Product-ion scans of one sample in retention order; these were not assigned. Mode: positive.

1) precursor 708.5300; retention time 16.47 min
285.102 59
376.260 110
377.175 187
409.979 64
529.066 81
536.111 65
541.181 53
552.237 65
562.726 69
575.067 50
589.470 52
628.233 88
636.094 70
645.399 58
646.387 120
663.069 51
664.100 70
672.177 121
673.242 301
689.810 113
690.321 999
691.083 319

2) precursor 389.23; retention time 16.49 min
164.893 41
166.140 45
179.048 56
180.069 99
181.077 999
193.099 77
209.065 799
259.104 72
262.175 31
297.201 32
343.067 89
345.203 43
353.159 82
371.105 445

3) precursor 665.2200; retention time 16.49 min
451.173 40
494.806 57
497.093 39
537.313 173
538.337 39
561.133 47
582.404 47
583.565 68
586.811 83
604.945 43
611.076 49
618.664 40
619.354 135
620.119 113
621.000 179
629.038 334
629.618 61
630.320 93
636.951 117
646.190 367
647.102 999
648.226 90

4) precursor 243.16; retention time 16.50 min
95.898 55
147.145 56
157.036 37
159.126 68
161.177 38
164.983 290
168.952 345
172.067 66
181.034 74
183.034 155
186.901 40
189.128 45
197.148 204
197.989 97
199.051 108
201.191 290
215.023 415
222.000 136
225.021 999
226.126 66
228.078 37
230.944 43

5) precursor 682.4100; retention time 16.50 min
443.123 42
474.050 32
477.491 54
521.288 83
533.005 43
566.062 33
601.029 40
602.356 93
620.342 35
634.176 40
636.206 35
637.982 81
638.562 147
639.267 62
646.245 309
647.089 165
650.180 78
652.567 31
654.017 73
655.412 33
664.080 999
665.237 397

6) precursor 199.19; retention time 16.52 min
70.999 76
80.991 76
82.012 77
83.079 127
83.908 167
93.998 74
96.918 135
98.045 132
107.902 63
112.146 67
115.038 65
121.065 94
122.079 108
142.976 65
153.036 81
155.112 102
156.974 275
163.205 66
171.078 350
181.037 999
181.968 166
184.194 109

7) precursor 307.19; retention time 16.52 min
209.062 35
233.090 52
243.147 34
245.184 89
247.088 110
249.115 36
250.923 83
261.115 145
263.266 39
271.077 136
275.053 33
279.235 41
288.196 76
289.016 999
289.999 58

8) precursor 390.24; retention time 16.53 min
178.921 66
180.090 213
181.032 788
182.062 659
193.154 60
194.077 70
204.078 89
205.086 68
209.081 697
210.154 710
260.104 57
300.186 82
327.268 99
329.298 78
344.122 259
345.075 350
346.127 63
354.278 232
355.051 105
362.250 223
372.144 999
373.224 455

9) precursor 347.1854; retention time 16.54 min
283.145 60
301.144 154
311.190 155
319.068 36
329.107 999

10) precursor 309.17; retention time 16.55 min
108.908 30
177.120 64
179.184 72
181.126 47
185.113 73
189.146 61
203.035 65
213.167 125
231.038 415
245.262 49
246.803 32
249.033 145
251.035 32
262.999 158
264.034 43
265.178 62
267.101 51
273.099 171
277.057 51
281.034 72
291.146 999
292.084 99

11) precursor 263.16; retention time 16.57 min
136.981 115
149.131 59
160.981 43
175.120 41
188.956 69
199.210 40
201.174 49
203.089 113
206.939 62
217.073 118
219.132 34
221.137 43
227.184 107
234.995 69
245.048 999

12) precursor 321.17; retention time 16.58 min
243.111 35
247.159 33
257.123 78
261.063 89
263.163 43
275.079 159
279.106 31
285.066 164
293.100 39
303.082 999
304.189 32

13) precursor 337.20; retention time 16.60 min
150.979 91
189.232 78
207.135 120
209.072 42
209.999 59
216.965 77
235.107 945
249.078 51
257.141 38
262.977 55
273.179 56
277.013 81
278.000 55
281.208 55
287.148 50
291.037 126
292.015 39
301.224 187
305.158 332
309.075 89
319.047 999
320.163 52

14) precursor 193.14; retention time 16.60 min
118.905 655
119.927 999
151.035 32
175.056 158

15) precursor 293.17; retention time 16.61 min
187.141 33
201.083 36
219.136 148
220.115 79
229.083 63
233.028 60
237.003 36
247.094 155
248.260 34
249.206 51
251.178 39
257.058 164
261.050 45
265.209 110
275.040 999
276.018 68

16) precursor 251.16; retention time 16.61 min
152.967 50
173.048 51
177.071 68
187.122 48
191.064 65
193.089 66
195.102 33
205.116 176
209.164 89
215.090 91
223.064 73
233.083 999

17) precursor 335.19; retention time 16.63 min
207.207 39
271.121 63
273.150 61
275.194 51
289.130 113
291.210 36
293.059 39
299.125 199
307.069 49
317.088 999
318.123 31

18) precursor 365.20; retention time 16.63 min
287.182 30
305.110 63
311.160 43
319.183 101
320.068 34
321.206 33
329.194 106
346.128 54
347.111 999
347.888 43

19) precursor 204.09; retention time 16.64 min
125.996 647
137.987 95
144.069 49
148.059 36
161.039 32
161.909 84
162.928 43
167.991 356
176.113 72
186.077 999
189.085 39

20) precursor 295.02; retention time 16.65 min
110.996 225
125.115 32
221.074 35
231.256 40
235.126 90
237.140 36
248.083 58
249.052 164
250.192 39
251.136 52
253.010 106
259.201 124
266.136 31
267.056 61
276.057 254
277.030 999
278.026 41

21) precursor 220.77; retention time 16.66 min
119.009 44
132.941 42
136.916 49
147.077 72
149.082 48
160.975 149
163.028 54
164.010 60
164.968 383
174.126 57
174.988 172
176.156 85
176.946 129
178.021 123
179.051 206
185.110 63
192.100 197
192.982 209
200.112 50
202.032 593
203.089 999
204.073 215

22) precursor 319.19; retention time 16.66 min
117.954 33
143.979 33
213.184 43
217.172 43
227.221 37
231.128 41
245.085 54
255.112 64
257.154 38
259.114 75
273.086 166
275.162 38
283.114 119
287.048 32
301.139 999

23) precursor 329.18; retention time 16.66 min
229.042 47
251.204 52
265.232 109
269.085 83
271.246 76
272.910 38
283.183 175
285.214 35
286.081 33
287.105 56
293.060 243
297.167 58
301.197 88
311.129 999
312.100 40

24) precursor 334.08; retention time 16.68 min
271.027 50
272.083 42
287.084 25
288.136 23
289.074 11
297.163 16
304.987 20
315.097 275
316.065 244
317.137 22
334.085 999

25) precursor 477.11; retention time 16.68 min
331.243 95
350.266 31
377.199 40
389.288 37
412.320 48
413.011 43
414.191 36
415.020 30
416.034 40
417.181 49
423.272 41
430.178 56
431.256 128
432.166 56
433.182 95
440.214 121
441.126 301
458.180 410
459.077 999
460.062 65

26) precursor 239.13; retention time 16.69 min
179.074 999
180.965 101
193.130 134
197.088 178
203.126 49
207.108 32
211.191 96
220.922 988
222.073 62

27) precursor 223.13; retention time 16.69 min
84.933 88
135.033 47
139.043 439
148.975 573
161.189 34
163.037 132
165.026 93
167.019 45
176.958 184
178.062 34
179.075 33
181.007 107
187.190 91
195.109 67
204.207 64
205.076 999
206.077 53
208.020 56

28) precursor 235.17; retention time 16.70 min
161.013 33
173.087 32
175.097 71
176.993 34
179.016 204
189.104 134
191.087 61
193.138 69
199.050 78
202.883 31
207.006 94
217.065 999

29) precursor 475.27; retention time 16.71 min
311.145 36
329.096 132
347.265 67
348.066 56
387.196 52
393.319 44
395.334 35
410.858 32
411.398 56
414.141 39
415.365 68
416.332 33
421.077 52
429.135 236
430.032 101
431.213 70
438.983 256
445.367 32
456.264 144
457.067 999
458.017 92

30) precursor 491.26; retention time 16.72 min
331.323 43
333.066 38
342.876 38
345.211 33
364.160 50
379.186 33
403.175 31
410.134 55
417.236 40
427.314 98
429.263 34
431.128 54
437.118 57
443.539 40
445.200 118
446.214 35
447.026 58
455.213 242
461.123 81
473.171 999
474.196 105

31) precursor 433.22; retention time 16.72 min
287.120 32
305.069 42
306.137 55
369.182 67
371.292 54
373.046 87
387.145 152
388.189 34
391.130 31
397.259 180
401.149 42
414.066 50
415.068 999
416.094 78

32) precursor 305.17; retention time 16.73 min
173.136 33
205.177 35
217.182 41
231.106 40
241.076 59
245.048 136
247.166 49
259.095 160
261.079 54
263.097 64
269.187 158
272.861 40
277.148 49
286.243 87
287.124 999
288.103 73

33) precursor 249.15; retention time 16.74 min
136.884 37
160.964 38
173.069 36
174.990 44
179.056 34
185.215 60
187.125 51
189.152 189
193.079 39
203.069 213
205.246 49
207.065 82
213.057 78
221.110 148
231.059 999
232.163 33

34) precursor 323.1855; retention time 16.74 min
209.232 39
225.122 34
235.212 48
245.091 40
259.267 61
263.109 97
269.041 76
277.123 142
280.947 47
287.055 106
291.254 119
295.101 50
305.095 999
308.294 31

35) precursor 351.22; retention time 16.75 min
205.150 34
209.038 31
223.146 30
271.173 41
287.184 53
289.204 38
291.155 72
293.031 41
305.152 141
306.178 59
307.109 33
315.064 214
323.156 55
332.196 33
333.128 999
334.004 82

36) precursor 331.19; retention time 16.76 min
187.031 35
203.130 118
229.284 34
249.114 31
257.158 72
267.131 67
271.175 97
285.157 149
287.107 57
289.129 35
295.166 179
298.947 71
313.162 999

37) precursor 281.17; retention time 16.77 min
153.107 59
179.066 31
181.125 49
199.136 30
205.023 32
209.170 51
219.090 50
221.041 88
227.089 32
235.075 159
237.054 51
239.044 85
245.010 162
248.968 91
253.053 63
263.055 999
264.022 50

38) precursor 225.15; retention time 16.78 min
108.974 69
127.043 57
137.171 36
165.009 110
167.121 33
169.030 36
179.063 110
181.037 36
183.099 65
189.111 239
197.084 66
206.977 999
210.081 31

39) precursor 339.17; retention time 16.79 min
236.139 44
293.124 68
295.214 36
296.311 36
303.244 75
307.128 43
309.215 72
320.211 47
321.101 438
322.167 39
323.123 53
324.168 999
325.222 258

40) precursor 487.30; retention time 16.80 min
404.998 45
409.104 72
423.213 50
425.287 31
433.075 44
441.191 120
442.243 53
443.320 105
451.125 195
469.133 999
470.103 129

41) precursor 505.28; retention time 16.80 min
331.200 31
359.288 80
377.142 77
378.118 42
413.325 40
431.669 30
441.204 44
451.265 44
459.104 118
461.243 140
469.206 346
470.176 54
473.266 47
487.079 999
487.945 106

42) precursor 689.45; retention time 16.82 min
421.670 72
525.133 62
543.477 48
545.427 50
553.664 59
561.110 234
600.601 91
609.164 71
609.828 97
626.207 55
639.604 73
641.236 56
643.318 46
643.939 72
645.194 43
646.476 52
653.022 93
654.008 50
657.148 55
671.224 999
672.179 253
673.234 56

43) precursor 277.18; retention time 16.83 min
123.007 42
175.204 31
187.099 34
199.223 33
205.035 56
213.142 39
217.143 78
221.097 65
231.162 267
231.979 36
233.141 41
235.112 131
241.042 80
249.130 199
259.045 999
260.052 69
262.051 41

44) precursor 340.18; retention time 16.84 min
295.208 50
310.141 69
322.170 229
323.096 271
324.180 541
325.150 999
326.135 108

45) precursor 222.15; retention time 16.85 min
130.022 37
147.962 64
162.065 91
163.007 51
164.018 72
166.196 57
176.000 182
176.980 43
177.964 147
178.782 33
181.043 34
194.161 107
201.026 59
204.087 999
205.062 122
207.123 45

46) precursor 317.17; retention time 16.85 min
158.917 32
199.152 32
211.055 31
215.206 34
239.146 69
243.162 42
253.051 71
257.010 97
259.132 38
271.099 249
273.047 57
275.061 63
281.178 124
289.097 79
299.133 999
300.201 49

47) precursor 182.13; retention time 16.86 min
95.037 37
96.073 76
106.893 55
107.966 125
121.989 106
123.067 31
123.975 80
135.075 84
136.003 919
138.914 62
140.008 174
146.012 184
154.195 61
163.980 999

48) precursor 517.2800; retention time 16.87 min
389.284 56
390.063 43
437.187 49
439.051 41
453.197 44
455.137 65
457.417 48
471.071 156
472.345 37
473.092 49
481.118 301
488.545 36
499.157 999
500.056 104

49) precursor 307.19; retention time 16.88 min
180.079 39
207.138 30
219.087 32
243.194 45
245.237 40
247.097 94
249.135 48
261.183 130
263.188 67
265.037 36
271.040 116
275.167 36
279.116 44
289.115 999
290.037 77

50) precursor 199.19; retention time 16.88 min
69.919 61
78.946 39
80.959 45
82.031 57
83.039 78
83.916 41
93.033 50
94.933 37
95.981 67
97.052 85
98.021 54
111.867 54
120.967 38
121.935 51
126.090 44
143.027 73
157.019 180
157.979 71
162.904 82
171.037 143
181.069 999
184.092 37

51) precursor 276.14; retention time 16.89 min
175.907 40
184.227 58
186.023 34
193.202 31
216.121 82
217.024 50
218.127 41
230.079 180
231.057 53
232.167 64
234.245 44
239.996 96
244.156 47
248.185 136
254.823 39
258.058 999
259.010 82
266.937 35

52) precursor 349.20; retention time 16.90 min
221.077 55
222.880 31
271.081 37
285.037 69
289.163 44
293.185 40
303.097 130
304.210 31
305.164 63
313.149 210
317.207 54
321.109 63
331.134 999
331.936 80

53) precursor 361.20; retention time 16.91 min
181.019 71
233.127 65
234.130 101
261.040 55
269.119 33
279.298 43
281.237 62
285.050 32
297.193 68
299.322 60
301.065 49
303.178 34
315.131 225
316.180 60
317.104 56
325.054 249
329.241 36
333.040 72
343.017 999
344.029 52

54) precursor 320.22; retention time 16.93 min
225.028 102
231.144 371
243.105 333
260.152 118
261.203 75
274.114 138
276.126 68
284.137 183
292.064 53
302.200 999
303.041 75

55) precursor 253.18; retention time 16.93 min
165.078 65
174.938 47
191.225 31
193.157 62
196.982 96
203.099 35
207.179 100
209.256 45
211.176 55
217.174 117
225.196 104
235.054 999
236.112 46

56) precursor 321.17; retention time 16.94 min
232.241 56
243.116 49
244.213 33
249.223 35
257.213 65
261.131 119
263.221 86
275.177 179
277.061 60
279.163 47
285.132 218
289.036 35
293.095 42
303.128 999
304.062 45

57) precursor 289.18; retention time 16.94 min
137.104 37
187.063 95
189.118 54
211.190 45
215.151 63
225.246 62
227.182 70
229.216 98
233.042 87
243.174 212
245.163 68
247.066 71
253.188 102
261.059 81
271.107 999

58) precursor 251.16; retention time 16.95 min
163.077 57
177.210 34
187.022 66
189.094 47
191.067 223
193.068 92
195.173 56
205.075 123
207.125 41
209.124 35
215.108 92
223.159 99
233.028 999
234.117 44

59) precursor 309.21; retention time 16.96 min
203.107 34
231.122 48
235.043 37
245.057 101
247.168 80
249.132 107
252.981 38
263.157 179
265.084 44
267.176 34
273.156 212
279.141 33
281.335 51
291.064 999
291.890 54

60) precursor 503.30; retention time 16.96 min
371.351 41
375.280 87
397.211 35
421.302 52
440.031 32
441.188 89
443.069 50
449.133 82
457.205 118
467.122 214
468.108 40
485.123 999
486.157 73

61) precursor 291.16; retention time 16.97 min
188.920 38
196.945 121
203.138 47
207.078 77
212.990 34
227.202 52
231.093 86
233.032 47
235.113 40
245.018 162
246.290 39
247.114 69
249.117 35
255.152 109
263.171 69
273.112 999
274.192 35

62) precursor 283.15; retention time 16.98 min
125.089 43
134.086 39
135.076 36
185.079 39
195.140 34
205.038 355
211.162 43
218.990 37
223.086 999
225.101 34
226.945 38
237.153 115
241.147 38
247.083 166
251.038 35
253.161 30
255.146 79
265.047 833
265.995 58

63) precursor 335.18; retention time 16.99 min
233.253 68
261.124 31
271.189 60
273.148 54
275.101 83
280.972 43
289.089 177
290.178 33
299.038 267
302.998 30
307.199 33
317.075 999
318.198 33

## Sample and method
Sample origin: Ircinia campana
Mass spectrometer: 7T LTQ FT Ultra, Thermo Fisher Scientific
This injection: method: reverse phase LC, positive ESI, FT-ICR; treatment: inhalant reef water; setting: near-shore hard bottom reef; material: seawater dissolved organic matter extract
Dataset: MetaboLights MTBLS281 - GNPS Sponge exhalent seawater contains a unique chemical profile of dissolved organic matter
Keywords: Coral reef sea water
